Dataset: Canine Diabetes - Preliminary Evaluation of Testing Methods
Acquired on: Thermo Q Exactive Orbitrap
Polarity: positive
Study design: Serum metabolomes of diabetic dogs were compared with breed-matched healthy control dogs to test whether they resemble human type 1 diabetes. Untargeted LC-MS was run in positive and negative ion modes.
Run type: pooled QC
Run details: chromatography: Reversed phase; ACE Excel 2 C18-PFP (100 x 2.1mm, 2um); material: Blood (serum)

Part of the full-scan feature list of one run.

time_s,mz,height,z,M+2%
133,107.003,1.6e5,-,-
133,290.054,1.5e5,-,-
133,189.019,1.8e5,-,-
133,224.999,1.3e5,-,-
133,297.011,4.2e5,-,-
133,290.005,3.7e5,-,-
133,151.508,1.8e5,-,-
134,129.055,8.3e5,-,-
134,147.033,5.1e5,-,-
134,138.058,1.3e5,-,-
134,195.087,2.9e5,-,-
134,149.027,5.0e5,-,-
134,287.008,2.3e5,-,-
134,229.072,1.3e5,-,-
134,88.026,1.2e5,-,-
134,381.010,3.0e5,-,-
134,267.031,1.8e5,-,-
134,171.539,1.1e5,-,-
134,192.023,1.7e5,-,-
134,319.010,2.3e5,-,-
134,112.039,1.3e5,-,-
134,397.094,1.1e5,-,-
135,103.021,4.0e5,-,-
135,119.016,3.1e5,-,-
135,405.073,2.5e5,-,-
135,151.508,1.4e5,-,-
135,156.042,1.2e5,-,-
135,181.084,1.1e5,-,-
135,87.044,4.2e5,-,-
135,109.500,2.4e5,-,-
135,189.036,2.0e5,-,-
135,183.138,1.4e5,-,-
135,283.033,4.1e5,-,-
135,216.985,2.3e5,-,-
135,224.972,1.9e5,-,-
135,220.976,1.6e5,-,-
135,102.016,1.4e5,-,-
135,266.036,1.2e5,-,-
136,99.011,8.4e5,-,-
136,90.006,3.6e5,-,-
136,131.033,1.8e5,-,-
136,122.529,1.4e5,-,-
136,109.065,1.1e5,-,-
136,102.512,1.1e5,-,-
136,111.021,6.8e5,-,-
136,111.517,5.7e5,-,-
136,108.017,1.7e5,-,-
136,118.506,1.4e5,-,-
136,293.065,1.4e5,-,-
136,165.016,1.4e5,-,-
136,153.054,1.3e5,-,-
136,84.081,2.3e5,-,-
136,226.001,2.0e5,-,-
136,250.989,1.3e5,-,-
136,274.121,1.1e5,-,-
136,212.943,1.1e5,-,-
136,112.516,2.5e5,-,-
137,177.014,1.3e5,-,-
137,126.055,1.0e5,-,-
138,119.081,1.5e5,-,-
139,86.060,2.6e5,-,-
143,138.986,1.1e5,-,-
144,200.995,1.3e5,-,-
144,142.962,1.1e5,-,-
146,120.077,1.4e5,-,-
146,88.525,1.3e5,-,-
147,186.981,2.5e5,-,-
148,95.153,1.6e5,-,-
148,149.940,1.1e5,-,-
148,143.162,1.5e5,-,-
148,164.146,1.4e5,-,-
148,130.086,1.2e5,-,-
149,140.152,2.9e5,-,-
149,97.028,2.3e5,-,-
149,82.026,1.9e5,-,-
149,110.009,1.5e5,-,-
149,162.007,3.3e5,-,-
149,143.959,1.7e5,-,-
149,142.962,1.1e5,-,-
150,184.985,6.0e5,-,-
150,139.119,2.8e5,-,-
150,117.091,1.2e5,-,-
150,160.104,3.6e5,-,-
150,154.083,1.4e5,-,-
151,106.992,1.9e5,-,-
151,79.520,1.6e5,-,-
151,90.110,1.0e5,-,-
151,124.040,1.3e5,-,-
151,146.937,1.1e5,-,-
151,134.106,1.3e5,-,-
151,177.980,1.1e5,-,-
152,88.076,3.1e5,-,-
152,223.988,1.4e5,-,-
158,427.099,2.5e5,-,-
158,449.004,1.8e5,-,-
158,432.055,1.5e5,1,-
158,410.073,1.5e5,-,-
158,399.066,1.2e5,-,-
158,392.050,2.2e5,-,-
159,430.993,1.8e5,1,-
160,393.046,8.4e5,1,-
161,139.002,2.0e5,-,-
162,154.518,3.5e5,-,-
162,193.034,4.9e5,-,-
162,216.080,1.8e5,-,-
162,119.089,1.5e5,-,-
162,175.023,6.1e5,1,-
162,157.021,3.2e5,-,-
162,121.072,1.8e5,-,-
162,147.029,8.3e5,1,-
162,157.013,2.4e5,-,-
163,276.986,1.6e5,-,-
163,136.507,1.3e5,-,-
165,287.979,1.0e5,-,-
169,139.050,1.8e5,-,-
177,129.054,2.0e5,-,-
179,129.054,2.0e5,-,-
180,129.054,2.0e5,-,-
182,142.962,1.1e5,-,-
186,157.974,2.3e5,-,-
186,129.054,2.1e5,-,-
190,129.054,2.0e5,-,-
194,129.054,1.9e5,-,-
197,129.054,2.0e5,-,-
198,141.978,1.4e5,-,-
199,139.963,3.1e5,-,-
200,272.053,1.3e5,-,-
200,165.054,8.9e5,1,-
200,142.096,8.6e5,-,-
200,123.044,3.9e5,-,-
200,210.083,3.0e5,-,-
200,129.053,2.4e5,-,-
200,129.064,1.6e5,-,-
200,200.972,1.6e5,-,-
200,187.097,3.2e5,-,-
200,204.063,1.7e5,-,-
201,136.076,6.0e5,-,-
215,142.962,1.1e5,-,-
220,153.956,1.5e5,-,-
222,152.997,2.2e5,-,-
222,129.054,2.0e5,-,-
222,135.945,2.6e5,-,-
226,166.047,2.3e5,-,-
232,79.520,1.3e5,-,-
235,134.987,2.3e5,-,-
238,79.519,1.3e5,-,-
243,161.969,2.2e5,-,-
247,187.964,1.3e5,-,-
253,151.096,1.8e5,-,-
253,173.078,4.7e5,-,-
255,216.066,1.1e5,-,-
257,114.971,1.0e5,-,-
262,176.980,1.3e5,-,-
264,97.008,1.5e5,-,-
269,125.002,2.3e5,-,-
272,104.523,1.4e5,-,-
272,93.015,1.4e5,-,-
281,166.986,3.4e5,-,-
281,190.002,1.3e5,-,-
281,138.991,1.1e5,-,-
283,116.966,7.3e5,-,-
288,160.972,1.1e5,-,-
291,79.520,1.6e5,-,-
292,98.984,3.5e5,-,-
295,164.948,2.2e5,-,-
295,126.998,4.1e5,-,-
297,144.961,1.9e5,-,-
298,126.990,1.4e5,-,-
302,130.965,8.6e5,-,-
304,105.003,2.7e5,-,-
317,144.992,1.5e5,-,-
317,257.247,2.4e5,1,-
321,83.022,4.4e5,-,-
322,99.003,3.2e5,-,-
326,128.019,4.7e5,-,-
326,79.520,1.5e5,-,-
330,187.986,1.1e5,-,-
338,129.054,1.3e5,-,-
346,167.977,1.7e5,-,-
348,150.014,5.9e5,-,-
348,122.019,5.1e5,-,-
349,195.968,1.0e5,-,-
349,180.989,2.0e5,-,-
349,148.018,1.8e5,-,-
350,137.987,1.2e5,-,-
351,130.008,2.7e5,-,-
354,183.988,1.8e5,-,-
354,134.045,1.2e5,-,-
356,120.024,3.4e5,-,-
356,105.037,7.8e5,-,-
357,90.055,4.1e5,-,-
357,176.013,1.2e5,-,-
359,82.022,1.2e5,-,-
360,131.974,1.2e5,-,-
360,202.180,1.8e5,1,-
364,82.022,1.3e5,-,-
364,119.001,1.4e5,-,-
365,157.083,7.7e5,1,-
370,82.022,1.4e5,-,-
371,89.507,3.5e5,-,-
